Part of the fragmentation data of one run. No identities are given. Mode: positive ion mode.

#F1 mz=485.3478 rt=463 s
337.109 : 5
365.148 : 11
383.151 : 7
401.162 : 10
419.174 : 11
485.346 : 100

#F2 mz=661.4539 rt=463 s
543.393 : 5
561.392 : 5
562.399 : 6
563.396 : 3
661.449 : 100

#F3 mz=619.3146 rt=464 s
499.362 : 7
500.357 : 3
617.424 : 52
619.310 : 100

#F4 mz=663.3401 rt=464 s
543.388 : 5
661.451 : 41
663.337 : 100

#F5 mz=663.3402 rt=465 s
543.385 : 6
661.448 : 44
663.336 : 100

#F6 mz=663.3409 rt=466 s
543.386 : 5
544.388 : 3
661.450 : 51
663.336 : 100

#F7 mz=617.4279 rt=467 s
177.115 : 1
499.350 : 2
539.351 : 1
614.285 : 1
617.422 : 100

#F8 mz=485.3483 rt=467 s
365.149 : 9
383.154 : 12
401.163 : 12
419.173 : 12
483.300 : 9
483.808 : 6
485.342 : 100

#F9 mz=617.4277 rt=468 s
578.349 : 1
596.109 : 1
615.422 : 1
617.423 : 100

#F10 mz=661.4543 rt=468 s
133.086 : 1
177.112 : 1
543.387 : 3
544.397 : 2
561.399 : 3
562.397 : 3
622.399 : 1
658.328 : 1
661.448 : 100

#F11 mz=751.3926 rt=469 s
631.440 : 2
649.451 : 2
650.452 : 1
651.458 : 2
749.498 : 28
751.387 : 100

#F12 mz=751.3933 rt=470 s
631.448 : 2
649.449 : 2
650.444 : 2
651.453 : 1
749.502 : 31
751.389 : 100

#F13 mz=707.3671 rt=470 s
705.476 : 100
707.364 : 98

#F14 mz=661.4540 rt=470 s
543.388 : 3
562.391 : 1
661.449 : 100

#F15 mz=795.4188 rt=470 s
693.482 : 3
792.475 : 3
793.529 : 28
795.414 : 100

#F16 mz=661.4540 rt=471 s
561.403 : 1
659.405 : 1
661.452 : 100

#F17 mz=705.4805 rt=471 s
605.424 : 6
606.420 : 4
703.424 : 3
705.476 : 100

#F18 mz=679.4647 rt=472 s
679.462 : 100

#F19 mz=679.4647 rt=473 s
679.460 : 100

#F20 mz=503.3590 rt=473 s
379.159 : 11
397.170 : 10
399.175 : 3
415.182 : 13
433.195 : 16
451.204 : 4
503.357 : 100

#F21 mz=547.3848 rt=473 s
215.126 : 7
255.231 : 8
256.236 : 3
547.382 : 100

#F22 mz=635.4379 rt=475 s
149.022 : 6
361.164 : 13
633.334 : 9
633.403 : 5
635.433 : 100

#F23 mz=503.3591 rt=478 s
277.089 : 2
379.157 : 12
380.162 : 5
397.170 : 11
398.177 : 2
399.169 : 2
415.180 : 11
416.189 : 3
433.192 : 26
434.197 : 5
435.196 : 3
451.201 : 7
452.200 : 3
457.214 : 2
503.354 : 100

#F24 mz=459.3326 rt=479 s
398.172 : 3
415.180 : 9
416.188 : 4
424.183 : 3
424.691 : 3
433.192 : 12
451.203 : 6
459.329 : 100

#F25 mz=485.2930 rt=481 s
227.197 : 37
310.310 : 100
311.317 : 39
440.229 : 25
441.228 : 40
483.327 : 43
485.288 : 94

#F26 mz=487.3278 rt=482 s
287.146 : 2
310.311 : 11
311.314 : 3
417.216 : 2
440.231 : 2
441.233 : 2
485.340 : 2
487.325 : 100

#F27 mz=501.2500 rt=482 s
142.939 : 6
333.240 : 2
379.160 : 8
380.164 : 1
381.297 : 5
382.303 : 1
397.172 : 11
398.174 : 2
399.168 : 3
415.183 : 13
416.185 : 5
421.289 : 3
422.295 : 2
433.193 : 27
434.196 : 5
435.192 : 2
438.184 : 2
451.204 : 7
452.211 : 3
456.214 : 2
457.214 : 1
499.372 : 2
501.247 : 100

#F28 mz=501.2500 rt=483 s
107.005 : 2
142.939 : 18
283.267 : 4
319.144 : 4
379.161 : 26
380.169 : 8
381.297 : 6
397.173 : 25
397.299 : 4
398.173 : 6
415.183 : 44
416.187 : 7
421.294 : 6
433.194 : 54
434.199 : 9
435.191 : 5
442.315 : 2
451.203 : 21
452.209 : 8
453.210 : 4
456.207 : 3
501.248 : 100

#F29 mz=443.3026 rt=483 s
160.096 : 18
385.183 : 6
441.311 : 10
443.300 : 100

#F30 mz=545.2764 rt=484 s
142.940 : 4
379.166 : 2
425.324 : 11
426.328 : 3
433.188 : 4
465.317 : 5
545.275 : 100

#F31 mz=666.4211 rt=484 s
663.424 : 10
663.465 : 10
664.455 : 7
666.419 : 100

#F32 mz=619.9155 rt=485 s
133.086 : 48
144.075 : 100
166.089 : 42
177.113 : 67
221.139 : 25
289.163 : 40
333.188 : 44
377.221 : 38
419.217 : 27
617.419 : 36

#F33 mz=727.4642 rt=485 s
725.435 : 2
727.463 : 100

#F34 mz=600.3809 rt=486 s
133.087 : 2
144.076 : 3
166.090 : 1
177.111 : 2
178.114 : 1
375.201 : 1
377.214 : 3
597.384 : 2
597.871 : 3
598.386 : 2
600.381 : 100

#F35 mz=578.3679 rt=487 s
133.086 : 2
144.075 : 1
166.091 : 1
177.112 : 2
188.096 : 1
289.163 : 2
333.186 : 3
375.199 : 2
575.358 : 3
575.413 : 2
575.859 : 3
576.337 : 1
576.398 : 2
578.366 : 100

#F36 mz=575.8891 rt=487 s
133.087 : 100
144.076 : 90
166.088 : 61
177.114 : 90
188.103 : 60
210.113 : 36
221.140 : 30
272.202 : 38
289.162 : 62
333.190 : 46
375.200 : 30
377.217 : 61
387.216 : 26
399.274 : 28
419.228 : 57
525.285 : 31
573.401 : 58

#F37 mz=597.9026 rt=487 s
144.075 : 4
177.110 : 5
331.174 : 4
595.383 : 100
596.387 : 56

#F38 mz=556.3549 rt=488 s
133.085 : 5
144.078 : 3
166.087 : 3
177.111 : 3
287.151 : 1
333.188 : 2
375.207 : 2
377.208 : 1
419.229 : 2
553.345 : 4
553.844 : 2
554.350 : 2
556.351 : 100

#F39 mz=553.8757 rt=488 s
133.084 : 7
144.074 : 8
166.087 : 7
177.111 : 5
289.162 : 6
377.212 : 6
551.356 : 100
552.358 : 49

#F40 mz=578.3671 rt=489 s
575.350 : 8
575.409 : 12
576.337 : 11
576.409 : 6
578.363 : 100

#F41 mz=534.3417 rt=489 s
133.085 : 3
144.077 : 1
166.088 : 2
177.112 : 1
210.120 : 1
233.068 : 1
277.100 : 1
289.159 : 1
290.169 : 1
333.188 : 2
377.213 : 1
421.246 : 1
507.275 : 1
526.289 : 1
531.330 : 2
531.382 : 1
531.825 : 2
532.326 : 2
532.386 : 1
532.834 : 1
534.338 : 100

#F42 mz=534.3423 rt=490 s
133.086 : 1
144.074 : 2
166.090 : 1
177.114 : 2
221.137 : 1
289.160 : 1
331.174 : 1
333.188 : 2
377.214 : 2
419.225 : 1
509.815 : 1
525.285 : 1
531.327 : 2
531.381 : 3
531.831 : 3
532.333 : 1
532.384 : 3
532.831 : 1
534.336 : 100

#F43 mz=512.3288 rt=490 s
117.092 : 1
133.086 : 3
144.076 : 2
166.089 : 1
169.196 : 1
177.110 : 2
188.099 : 1
199.094 : 1
221.140 : 1
289.165 : 1
333.188 : 2
377.216 : 1
385.257 : 1
419.237 : 1
421.246 : 1
463.253 : 1
509.319 : 2
509.816 : 2
510.314 : 1
512.324 : 100

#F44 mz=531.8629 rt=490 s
133.085 : 100
134.091 : 40
144.075 : 62
166.088 : 45
175.098 : 27
177.109 : 94
221.138 : 53
233.064 : 28
277.098 : 39
333.187 : 99
375.197 : 36
377.211 : 39
419.219 : 32
421.230 : 27
463.258 : 33
509.815 : 25
529.373 : 83

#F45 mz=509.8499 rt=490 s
133.084 : 10
144.075 : 7
166.088 : 7
177.110 : 12
221.137 : 4
289.163 : 6
333.189 : 6
377.212 : 7
421.224 : 5
507.329 : 100
508.332 : 43

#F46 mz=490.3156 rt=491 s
133.086 : 2
144.074 : 2
166.087 : 2
177.113 : 1
233.074 : 1
251.078 : 1
265.160 : 1
287.149 : 1
289.162 : 1
333.187 : 2
375.200 : 1
377.214 : 1
399.270 : 1
443.297 : 1
487.302 : 4
487.359 : 2
487.805 : 4
488.305 : 1
488.362 : 1
490.311 : 100

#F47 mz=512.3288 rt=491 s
133.083 : 3
144.076 : 3
166.089 : 2
177.111 : 3
189.044 : 1
210.112 : 1
289.159 : 3
333.186 : 3
334.188 : 1
377.210 : 1
399.270 : 1
419.219 : 1
509.327 : 3
509.820 : 4
510.322 : 2
512.324 : 100

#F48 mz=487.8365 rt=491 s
133.085 : 100
144.076 : 65
166.087 : 34
177.110 : 68
188.099 : 25
233.068 : 25
287.141 : 34
289.164 : 71
290.162 : 30
333.187 : 86
334.191 : 25
375.198 : 32
377.211 : 33
399.283 : 26
421.240 : 25
429.296 : 24
465.789 : 38
481.258 : 46
485.341 : 33

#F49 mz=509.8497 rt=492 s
507.329 : 100
508.333 : 51

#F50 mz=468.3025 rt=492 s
131.075 : 1
133.086 : 2
144.076 : 2
166.088 : 1
177.111 : 2
189.048 : 1
218.093 : 1
221.137 : 1
259.087 : 1
277.097 : 1
289.162 : 2
308.291 : 1
331.176 : 1
333.191 : 2
377.212 : 2
419.221 : 1
421.235 : 1
463.247 : 1
465.293 : 5
465.788 : 4
466.289 : 2
466.795 : 1
468.299 : 100

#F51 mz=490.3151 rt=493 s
133.085 : 7
144.076 : 4
177.112 : 6
240.105 : 3
277.094 : 2
289.163 : 2
333.188 : 3
377.220 : 2
465.290 : 2
481.263 : 3
487.305 : 3
487.365 : 11
487.805 : 6
488.362 : 7
490.311 : 100

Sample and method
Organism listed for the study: Homo sapiens
MS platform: maXis
Material: child mattress dust
Study: Mattress Dust
